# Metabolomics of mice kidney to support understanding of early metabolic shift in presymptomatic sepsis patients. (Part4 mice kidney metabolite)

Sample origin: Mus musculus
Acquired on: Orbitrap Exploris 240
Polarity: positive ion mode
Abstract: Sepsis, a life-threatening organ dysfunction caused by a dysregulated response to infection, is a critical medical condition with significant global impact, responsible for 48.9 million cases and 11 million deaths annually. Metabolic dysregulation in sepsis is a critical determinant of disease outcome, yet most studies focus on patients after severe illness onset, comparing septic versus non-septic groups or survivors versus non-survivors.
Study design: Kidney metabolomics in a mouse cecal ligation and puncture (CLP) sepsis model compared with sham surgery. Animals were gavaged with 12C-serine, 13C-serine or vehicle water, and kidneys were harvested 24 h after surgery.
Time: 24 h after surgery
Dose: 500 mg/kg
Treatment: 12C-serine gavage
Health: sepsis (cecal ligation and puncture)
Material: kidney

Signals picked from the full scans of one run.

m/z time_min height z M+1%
463.751 6.69 8.2e5 2 48
199.180 6.69 7.5e5 - -
157.133 6.69 7.4e5 - -
609.656 6.69 7.2e5 - -
283.142 6.69 6.3e5 - -
692.433 6.69 5.4e5 - -
345.111 6.69 5.0e5 - -
493.238 6.69 5.0e5 - -
702.378 6.69 4.3e5 3 88
715.395 6.69 3.7e5 - -
243.170 6.70 2.5e6 1 13
239.137 6.70 2.2e6 - -
447.282 6.70 1.8e6 - -
375.130 6.70 1.5e6 - -
583.312 6.70 1.3e6 - -
366.202 6.70 1.1e6 - -
289.116 6.70 6.5e5 - -
550.287 6.70 6.4e5 - -
804.414 6.70 6.4e5 - -
360.213 6.70 6.2e5 - -
805.963 6.70 5.2e5 - -
409.208 6.70 4.8e5 - -
716.695 6.70 4.4e5 - -
460.278 6.70 4.3e5 - -
506.041 6.70 3.9e5 - -
412.210 6.71 1.6e6 - -
674.051 6.71 1.4e6 3 89
393.757 6.71 1.2e6 - -
354.200 6.71 9.9e5 - -
391.201 6.71 9.6e5 - -
336.138 6.71 9.4e5 - -
586.314 6.71 8.5e5 - -
781.418 6.71 7.3e5 3 82
586.063 6.71 6.9e5 - -
554.811 6.71 6.7e5 2 79
480.251 6.71 6.6e5 - -
413.183 6.71 6.5e5 - -
515.319 6.71 4.9e5 - -
360.195 6.71 4.9e5 - -
627.346 6.71 4.6e5 - -
786.509 6.71 4.4e5 - -
537.306 6.71 3.8e5 - -
520.332 6.73 1.5e6 - -
297.142 6.73 1.4e6 - -
269.147 6.73 1.3e6 - -
416.732 6.73 1.1e6 2 71
541.297 6.73 7.8e5 2 60
559.344 6.73 7.3e5 2 77
556.773 6.73 4.6e5 - -
520.350 6.74 2.1e6 - -
378.203 6.74 1.6e6 - -
548.305 6.74 1.4e6 2 35
558.260 6.74 1.1e6 - -
357.215 6.74 1.1e6 - -
730.064 6.74 1.1e6 3 93
713.423 6.74 9.3e5 1 38
679.757 6.74 8.9e5 3 130
429.760 6.74 7.4e5 - -
774.462 6.74 7.3e5 - -
750.121 6.74 7.1e5 - -
226.144 6.74 6.9e5 - -
582.786 6.74 6.7e5 2 64
591.810 6.74 6.6e5 - -
723.406 6.74 6.4e5 - -
799.424 6.74 5.9e5 - -
833.464 6.74 5.6e5 - -
400.185 6.74 5.4e5 - -
186.149 6.74 5.2e5 - -
723.604 6.74 5.1e5 - -
335.195 6.74 5.1e5 2 38
510.069 6.74 5.0e5 - -
598.708 6.74 4.6e5 3 101
774.795 6.74 4.5e5 - -
724.005 6.74 4.4e5 - -
594.700 6.74 3.9e5 - -
581.351 6.74 3.8e5 - -
649.380 6.74 3.6e5 - -
654.834 6.75 2.4e6 2 66
309.181 6.75 2.3e6 1 15
261.145 6.75 2.2e6 - -
403.251 6.75 1.9e6 2 46
490.246 6.75 1.3e6 2 49
547.268 6.75 1.1e6 - -
731.441 6.75 1.1e6 3 136
549.083 6.75 7.7e5 - -
399.260 6.75 7.0e5 - -
548.832 6.75 6.8e5 2 54
622.054 6.75 6.5e5 - -
781.672 6.75 6.4e5 - -
285.124 6.75 6.1e5 - -
646.399 6.75 5.9e5 - -
591.848 6.75 5.7e5 - -
431.268 6.75 5.4e5 - -
584.335 6.75 5.1e5 - -
206.154 6.75 4.2e5 - -
331.163 6.75 3.8e5 - -
180.102 6.76 2.2e6 - -
273.121 6.76 2.1e6 - -
600.314 6.76 1.6e6 - -
380.218 6.76 1.5e6 1 23
132.102 6.76 1.3e6 - -
402.200 6.76 9.5e5 - -
190.086 6.76 6.8e5 - -
514.793 6.76 6.8e5 - -
302.149 6.76 6.2e5 - -
436.254 6.76 5.2e5 - -
501.270 6.76 4.8e5 - -
340.260 6.76 4.4e5 - -
416.230 6.76 3.8e5 - -
301.152 6.77 2.5e6 - -
566.352 6.77 2.3e6 2 60
485.309 6.77 2.0e6 2 53
557.333 6.77 1.1e6 - -
193.143 6.77 7.3e5 - -
800.094 6.77 7.2e5 3 76
578.852 6.77 5.8e5 2 73
580.825 6.77 5.2e5 2 64
689.089 6.77 4.9e5 - -
490.289 6.77 4.1e5 2 70
657.675 6.77 4.1e5 - -
166.086 6.77 3.9e5 - -
634.354 6.77 3.5e5 - -
597.838 6.77 3.5e5 2 68
538.249 6.78 2.7e6 1 22
606.315 6.78 2.2e6 2 61
564.360 6.78 1.6e6 - -
472.783 6.78 1.3e6 2 43
303.132 6.78 9.8e5 - -
680.324 6.78 6.9e5 2 64
384.190 6.78 6.1e5 - -
670.734 6.78 5.1e5 - -
275.113 6.78 5.0e5 - -
733.128 6.78 4.3e5 - -
626.389 6.78 4.2e5 - -
615.348 6.78 3.7e5 - -
604.847 6.78 3.5e5 - -
437.240 6.79 1.7e6 1 24
812.950 6.79 1.6e6 2 63
650.762 6.79 1.3e6 - -
626.285 6.79 1.1e6 2 54
764.411 6.79 1.1e6 2 82
650.562 6.79 1.0e6 - -
812.700 6.79 9.9e5 2 158
694.914 6.79 9.8e5 - -
459.222 6.79 8.6e5 - -
413.276 6.79 8.5e5 - -
527.753 6.79 8.4e5 2 61
373.208 6.79 8.2e5 - -
702.750 6.79 7.9e5 - -
695.165 6.79 7.0e5 - -
650.962 6.79 6.6e5 - -
650.361 6.79 6.6e5 - -
456.287 6.79 5.7e5 - -
558.993 6.79 5.7e5 - -
421.245 6.79 5.6e5 - -
472.349 6.79 4.5e5 - -
694.663 6.79 4.5e5 - -
492.293 6.79 4.4e5 - -
504.319 6.79 4.3e5 - -
798.696 6.79 4.0e5 - -
592.347 6.79 3.9e5 - -
661.698 6.79 3.7e5 3 151
555.324 6.79 3.5e5 - -
544.790 6.80 1.9e6 2 57
394.234 6.80 9.9e5 - -
683.928 6.80 8.4e5 2 95
316.187 6.80 8.1e5 - -
203.139 6.80 4.5e5 - -
620.879 6.80 4.1e5 - -
651.163 6.80 3.9e5 - -
715.067 6.80 3.5e5 - -
213.160 6.81 1.4e6 - -
485.254 6.81 1.1e6 - -
199.144 6.81 9.2e5 - -
299.139 6.81 7.3e5 - -
387.297 6.81 6.4e5 - -
672.358 6.81 5.3e5 - -
571.345 6.81 5.1e5 - -
164.074 6.81 4.9e5 - -
712.716 6.81 4.6e5 - -
340.163 6.82 9.4e5 - -
486.329 6.82 9.1e5 - -
415.303 6.82 8.2e5 - -
493.303 6.82 7.3e5 - -
559.985 6.82 5.2e5 3 103
751.377 6.82 5.2e5 - -
911.819 6.82 4.5e5 - -
504.283 6.82 4.4e5 - -
450.290 6.82 3.7e5 - -
696.596 6.83 1.5e6 - -
316.223 6.83 1.4e6 - -
433.247 6.83 1.1e6 1 23
696.396 6.83 1.0e6 1 23
249.127 6.83 9.7e5 - -
338.205 6.83 9.1e5 - -
608.383 6.83 8.5e5 - -
423.230 6.83 8.2e5 2 46
696.996 6.83 8.1e5 - -
580.665 6.83 7.7e5 - -
741.442 6.83 5.7e5 2 86
